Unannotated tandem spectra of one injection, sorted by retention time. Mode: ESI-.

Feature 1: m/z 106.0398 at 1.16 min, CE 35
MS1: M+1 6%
106.0398 : 100
65.0133 : 14
64.0180 : 10
59.9953 : 10
101.8759 : 1

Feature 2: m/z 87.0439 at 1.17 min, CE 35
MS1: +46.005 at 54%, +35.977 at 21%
87.0439 : 100
63.2514 : 4
62.6263 : 4
80.0701 : 3
72.2114 : 3
53.2345 : 3
63.5418 : 3
62.4670 : 3
71.2131 : 3
51.2329 : 3
51.3006 : 3
75.5409 : 3

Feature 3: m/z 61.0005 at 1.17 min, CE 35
60.9919 : 100

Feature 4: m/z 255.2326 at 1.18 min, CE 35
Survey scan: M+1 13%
255.2328 : 100

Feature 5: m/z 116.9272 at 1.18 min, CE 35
116.9273 : 100
99.9245 : 18
90.0085 : 1
73.0282 : 1

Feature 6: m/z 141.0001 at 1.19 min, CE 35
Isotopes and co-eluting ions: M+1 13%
74.9925 : 100
63.9613 : 37
141.0004 : 33
93.0332 : 9
120.1378 : 5
59.9414 : 5

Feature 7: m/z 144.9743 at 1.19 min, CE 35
118.0400 : 100
78.8956 : 14
77.0133 : 13
56.9945 : 13
100.9248 : 12
135.0586 : 11
99.0801 : 10
94.9744 : 10
68.0061 : 10

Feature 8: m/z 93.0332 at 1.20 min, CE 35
93.0333 : 100
73.0103 : 4
65.0133 : 2
65.0384 : 1
74.9896 : 1
65.9973 : 1
76.9865 : 1

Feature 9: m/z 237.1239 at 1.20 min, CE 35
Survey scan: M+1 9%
237.1242 : 100
193.1340 : 7
150.1276 : 1
179.1067 : 1
87.0489 : 1
146.8176 : 1
222.0302 : 1

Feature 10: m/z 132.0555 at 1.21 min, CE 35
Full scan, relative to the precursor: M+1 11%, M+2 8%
91.0289 : 100
132.0557 : 95
67.0289 : 73
105.0446 : 37
81.0446 : 27
77.0134 : 19
65.0134 : 17
93.0003 : 10
64.0181 : 7
54.0747 : 6
126.1125 : 6

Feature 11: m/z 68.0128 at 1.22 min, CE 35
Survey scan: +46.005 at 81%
68.0130 : 100
50.0024 : 43
65.9973 : 2
63.2151 : 2

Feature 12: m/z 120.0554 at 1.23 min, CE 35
120.0556 : 100
79.0289 : 8
65.9974 : 5
62.9363 : 4
83.9521 : 4
75.9430 : 4

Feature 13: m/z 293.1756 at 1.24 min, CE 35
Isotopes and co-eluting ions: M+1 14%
221.1542 : 100
236.1050 : 76
220.1464 : 45
293.1778 : 26
71.0126 : 7
192.1149 : 4
79.9561 : 3
61.9871 : 3
146.9649 : 3
218.0945 : 3
96.9586 : 3
193.1593 : 2

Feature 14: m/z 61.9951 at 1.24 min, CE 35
61.9871 : 100
61.9951 : 24

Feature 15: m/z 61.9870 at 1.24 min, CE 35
61.9871 : 100
61.9951 : 24

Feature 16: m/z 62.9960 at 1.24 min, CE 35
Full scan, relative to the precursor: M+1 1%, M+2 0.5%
62.9961 : 100

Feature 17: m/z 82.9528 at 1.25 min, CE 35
82.9529 : 100
66.9580 : 5

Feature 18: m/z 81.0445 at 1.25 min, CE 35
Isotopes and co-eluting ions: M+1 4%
81.0445 : 100
65.0133 : 19
64.0180 : 5

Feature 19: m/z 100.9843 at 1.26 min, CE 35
56.9946 : 100
60.9918 : 61
74.9925 : 15
69.0417 : 9
58.0286 : 8
69.0806 : 8

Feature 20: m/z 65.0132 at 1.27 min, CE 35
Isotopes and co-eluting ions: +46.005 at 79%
65.0133 : 100
64.0054 : 2
64.9690 : 1

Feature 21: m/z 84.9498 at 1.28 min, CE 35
84.9499 : 100
68.9550 : 5

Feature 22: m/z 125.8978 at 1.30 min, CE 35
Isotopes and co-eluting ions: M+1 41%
125.8987 : 100
119.5305 : 4
56.8352 : 4
72.1995 : 4
118.8043 : 4
75.6090 : 4
77.3426 : 4
75.4414 : 3
73.4942 : 3
57.5273 : 3
55.0849 : 3
56.6053 : 3
63.3194 : 3
72.2403 : 3
72.1768 : 3
77.6389 : 3

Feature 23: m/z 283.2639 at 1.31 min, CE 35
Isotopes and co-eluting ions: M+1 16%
283.2640 : 100
283.1005 : 1

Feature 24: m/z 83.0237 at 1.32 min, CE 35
83.0238 : 100
66.9580 : 86

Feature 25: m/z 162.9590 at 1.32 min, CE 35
56.9945 : 100
122.9664 : 46
140.9770 : 27
162.9591 : 10
121.0508 : 8
61.9870 : 3

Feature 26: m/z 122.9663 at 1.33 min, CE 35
81.0445 : 100
56.9946 : 96
82.0286 : 49
59.9841 : 39
82.9530 : 19
59.0563 : 13
58.9171 : 13
94.0475 : 12
65.9837 : 12
53.0844 : 11

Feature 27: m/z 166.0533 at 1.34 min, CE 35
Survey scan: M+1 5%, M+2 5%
166.0534 : 100
79.9561 : 46
80.9639 : 3

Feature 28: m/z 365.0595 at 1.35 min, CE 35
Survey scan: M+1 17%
365.0601 : 100
201.0325 : 30
215.8143 : 26
181.0261 : 19
265.0293 : 19
345.0551 : 19
221.0390 : 17
325.0479 : 15
225.0168 : 15
241.0455 : 14
161.0200 : 14
305.0417 : 13
285.0356 : 10
79.9562 : 9
245.0229 : 8
205.0104 : 6
215.8275 : 6
261.0518 : 5

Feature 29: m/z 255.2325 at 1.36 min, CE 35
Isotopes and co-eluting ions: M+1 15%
255.2326 : 100
255.0696 : 1
255.1055 : 1

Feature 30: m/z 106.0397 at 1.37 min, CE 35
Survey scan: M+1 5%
106.0398 : 100
65.0133 : 15
64.0180 : 10
59.9952 : 7

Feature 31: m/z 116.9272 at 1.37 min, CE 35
116.9274 : 100
99.9246 : 19
73.0282 : 1
90.0084 : 1

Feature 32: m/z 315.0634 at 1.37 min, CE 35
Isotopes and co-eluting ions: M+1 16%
315.0640 : 100
295.0569 : 31
255.0452 : 13
171.0420 : 13
151.0354 : 13
271.1704 : 11
71.0490 : 11
191.0482 : 9
275.0510 : 8
271.2065 : 8
231.0609 : 7
248.9275 : 7
251.0674 : 6
235.0390 : 6
271.1336 : 5
59.0127 : 4
97.0647 : 4
70.9927 : 4

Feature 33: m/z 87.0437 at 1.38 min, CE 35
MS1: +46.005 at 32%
87.0439 : 100
55.1357 : 4
70.4154 : 3
74.5530 : 3
66.3266 : 3
69.5718 : 3
52.7050 : 3
52.0049 : 3
71.3494 : 3

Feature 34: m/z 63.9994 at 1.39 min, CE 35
63.9913 : 100
63.9994 : 29
63.9612 : 2
62.9961 : 1

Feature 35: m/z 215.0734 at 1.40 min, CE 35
215.0735 : 100
66.9648 : 21
149.1154 : 14
65.9570 : 10
147.0997 : 7
143.9997 : 5
142.9962 : 4
144.0080 : 4
93.0527 : 4
92.0492 : 3
138.0382 : 2
159.0106 : 2
158.0072 : 2
139.0418 : 2
59.0126 : 2
169.1587 : 1
64.9689 : 1
152.8149 : 1

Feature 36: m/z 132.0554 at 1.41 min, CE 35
91.0290 : 100
132.0557 : 90
67.0290 : 57
105.0447 : 22
81.0446 : 20
93.0002 : 16
65.0133 : 15
77.0134 : 13
71.0052 : 7

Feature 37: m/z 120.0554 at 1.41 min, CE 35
120.0555 : 100
79.0289 : 6
90.8882 : 3
55.9198 : 3
93.0332 : 3
61.9871 : 3
58.0372 : 3
66.0018 : 2

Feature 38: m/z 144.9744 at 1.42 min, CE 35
118.0399 : 100
99.0803 : 23
100.9247 : 16
115.9322 : 13
134.8878 : 12
124.8989 : 12

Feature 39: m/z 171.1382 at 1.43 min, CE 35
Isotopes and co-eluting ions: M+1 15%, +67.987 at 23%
171.1382 : 100
152.9981 : 5
127.0189 : 4
96.9589 : 4
144.0557 : 2
127.0753 : 2
65.0132 : 1
105.0445 : 1
127.1117 : 1
130.0401 : 1
78.9610 : 1

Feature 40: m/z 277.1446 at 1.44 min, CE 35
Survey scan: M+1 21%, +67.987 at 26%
134.0362 : 100
277.1444 : 79
127.1118 : 48
121.0284 : 32
218.0306 : 30
215.1434 : 16
218.0178 : 15
107.0488 : 13
59.0125 : 13
233.1538 : 13
205.1592 : 12
233.0811 : 11
233.1181 : 9
163.0759 : 7
274.2982 : 7
177.0470 : 6
144.1082 : 6

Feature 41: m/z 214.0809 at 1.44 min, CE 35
66.9648 : 100
214.0800 : 67
148.1121 : 65
65.9570 : 47
142.9963 : 40
146.0965 : 40
92.0493 : 33
138.0385 : 21
158.0073 : 17
64.9690 : 13
63.9612 : 7
150.1188 : 7
93.0334 : 5
136.0230 : 4
93.9757 : 3
93.0527 : 3

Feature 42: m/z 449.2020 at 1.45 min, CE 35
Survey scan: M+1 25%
83.0490 : 100
233.1027 : 33
81.0333 : 19
449.2028 : 14
145.0496 : 8
127.0389 : 5

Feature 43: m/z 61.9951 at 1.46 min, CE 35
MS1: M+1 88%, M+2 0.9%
61.9871 : 100
61.9952 : 28

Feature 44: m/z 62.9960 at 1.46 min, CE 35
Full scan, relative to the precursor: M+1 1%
62.9961 : 100

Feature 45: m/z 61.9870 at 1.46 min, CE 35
61.9871 : 100
61.9951 : 27

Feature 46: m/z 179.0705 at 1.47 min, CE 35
135.0804 : 100
179.0706 : 84
156.9200 : 25
56.9945 : 16
122.9662 : 9
136.0192 : 8
79.9560 : 8
166.9565 : 7
138.9092 : 6
78.9176 : 6
95.0498 : 5
80.9155 : 4
70.0644 : 4
168.0476 : 4

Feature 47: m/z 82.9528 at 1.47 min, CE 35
82.9529 : 100
66.9580 : 5

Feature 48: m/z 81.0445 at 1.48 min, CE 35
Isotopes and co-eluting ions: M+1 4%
81.0445 : 100
65.0133 : 19
64.0180 : 6

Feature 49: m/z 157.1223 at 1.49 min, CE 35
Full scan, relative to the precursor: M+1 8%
157.1224 : 100
93.0527 : 8
92.0493 : 4
90.9701 : 2
130.0399 : 2
78.9721 : 1
79.9798 : 1

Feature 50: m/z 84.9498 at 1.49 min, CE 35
84.9499 : 100
68.9550 : 5

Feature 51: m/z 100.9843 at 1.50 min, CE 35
56.9946 : 100
60.9919 : 57
61.9873 : 12
84.9499 : 10
58.0287 : 8
72.8946 : 7

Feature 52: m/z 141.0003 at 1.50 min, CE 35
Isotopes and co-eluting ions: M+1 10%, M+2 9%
74.9926 : 100
141.0005 : 49
63.9612 : 48
78.9264 : 9
93.0333 : 9
127.0438 : 8
54.0126 : 6

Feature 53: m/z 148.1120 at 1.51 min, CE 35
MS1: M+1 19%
148.1121 : 100
92.0492 : 86
146.0963 : 75
106.0399 : 33
65.0134 : 30
79.9560 : 25
117.9792 : 23
142.0333 : 22
79.0327 : 22
91.0329 : 22
62.0919 : 17

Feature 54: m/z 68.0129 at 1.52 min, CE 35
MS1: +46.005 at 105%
68.0129 : 100
50.0024 : 41
65.9973 : 4
60.2613 : 1

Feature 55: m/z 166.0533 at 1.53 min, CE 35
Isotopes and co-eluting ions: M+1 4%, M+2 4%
166.0534 : 100
79.9561 : 46
80.9639 : 4

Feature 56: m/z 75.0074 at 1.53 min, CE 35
75.0075 : 100
59.9660 : 19
69.1430 : 4
63.5742 : 4
56.4681 : 3
69.0619 : 3
59.5092 : 3
61.5997 : 3
69.2084 : 3
68.5014 : 3

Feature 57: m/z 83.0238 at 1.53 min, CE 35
83.0238 : 100
66.9580 : 91

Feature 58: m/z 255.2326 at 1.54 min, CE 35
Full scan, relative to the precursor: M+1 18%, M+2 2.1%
255.2327 : 100
255.0686 : 1

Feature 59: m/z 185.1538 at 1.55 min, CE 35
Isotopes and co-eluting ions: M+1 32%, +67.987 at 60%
185.1540 : 100
108.0205 : 17
141.1274 : 8
79.9562 : 5
121.0508 : 5
65.0133 : 4
126.9716 : 3
111.8587 : 3
113.0196 : 3
144.0555 : 2
144.8430 : 2
114.0291 : 2
57.0332 : 2

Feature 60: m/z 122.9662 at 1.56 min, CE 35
56.9945 : 100
81.0445 : 88
59.9841 : 37
82.0286 : 29
65.0133 : 26
82.9528 : 20
86.0948 : 13
58.0286 : 12
64.8932 : 11

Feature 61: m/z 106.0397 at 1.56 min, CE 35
106.0398 : 100
65.0132 : 13
64.0180 : 8
59.9953 : 8
92.0569 : 1

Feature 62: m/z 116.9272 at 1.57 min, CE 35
116.9274 : 100
99.9246 : 20
73.0282 : 1
90.0085 : 1

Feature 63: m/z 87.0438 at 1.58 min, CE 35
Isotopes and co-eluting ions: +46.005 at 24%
87.0439 : 100
73.0750 : 3
60.9462 : 2

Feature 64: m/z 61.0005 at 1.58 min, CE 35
60.9918 : 100

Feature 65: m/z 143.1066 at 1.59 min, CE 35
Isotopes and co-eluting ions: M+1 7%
143.1067 : 100
99.9244 : 1
76.9901 : 1
78.8861 : 1

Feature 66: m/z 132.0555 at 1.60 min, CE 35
91.0289 : 100
132.0557 : 62
67.0289 : 55
105.0445 : 38
81.0445 : 17
65.0132 : 17
77.0131 : 11
93.0001 : 10
96.0850 : 7

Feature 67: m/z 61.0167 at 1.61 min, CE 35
60.9919 : 100

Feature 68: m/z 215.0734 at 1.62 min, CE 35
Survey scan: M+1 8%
215.0736 : 100
66.9648 : 22
149.1156 : 12
65.9570 : 11
147.0998 : 8
105.0545 : 5
143.9998 : 5
125.0963 : 4
93.0526 : 3
159.0111 : 3
92.0493 : 3
142.9964 : 3
144.0079 : 3
138.0384 : 3
59.0126 : 2
109.0282 : 2
139.0420 : 1
158.0074 : 1

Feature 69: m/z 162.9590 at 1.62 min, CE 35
56.9945 : 100
122.9664 : 42
140.9771 : 31
118.9914 : 30
121.0509 : 10
162.9589 : 8
135.0805 : 4
136.0504 : 3
100.9844 : 2
135.0442 : 2

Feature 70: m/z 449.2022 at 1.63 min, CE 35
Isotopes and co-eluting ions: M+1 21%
83.0489 : 100
233.1026 : 33
81.0333 : 20
449.2026 : 15
145.0495 : 8
127.0389 : 4

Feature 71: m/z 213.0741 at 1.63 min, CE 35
213.0779 : 100
64.9690 : 21
149.1155 : 13
63.9612 : 10
147.0998 : 8
142.0042 : 5
141.0005 : 4
93.0527 : 3
92.0493 : 3
136.0427 : 3
157.0151 : 2
137.0463 : 2
156.0115 : 2
148.1121 : 1
65.9684 : 1
146.0966 : 1
66.9648 : 1

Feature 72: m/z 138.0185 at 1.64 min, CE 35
138.0186 : 100
108.0204 : 41
96.0555 : 8

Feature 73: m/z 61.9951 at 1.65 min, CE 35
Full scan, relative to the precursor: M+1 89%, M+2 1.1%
61.9871 : 100
61.9952 : 29

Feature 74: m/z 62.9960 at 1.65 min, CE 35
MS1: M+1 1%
62.9961 : 100

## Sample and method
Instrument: Q Exactive
Sample: run type: pooled QC; method: HILIC negative mode DDA; chromatography: HILIC; SeQuant ZIC- pHILIC (150 x 2.1mm,5um); material: Marine particulate matter
Project: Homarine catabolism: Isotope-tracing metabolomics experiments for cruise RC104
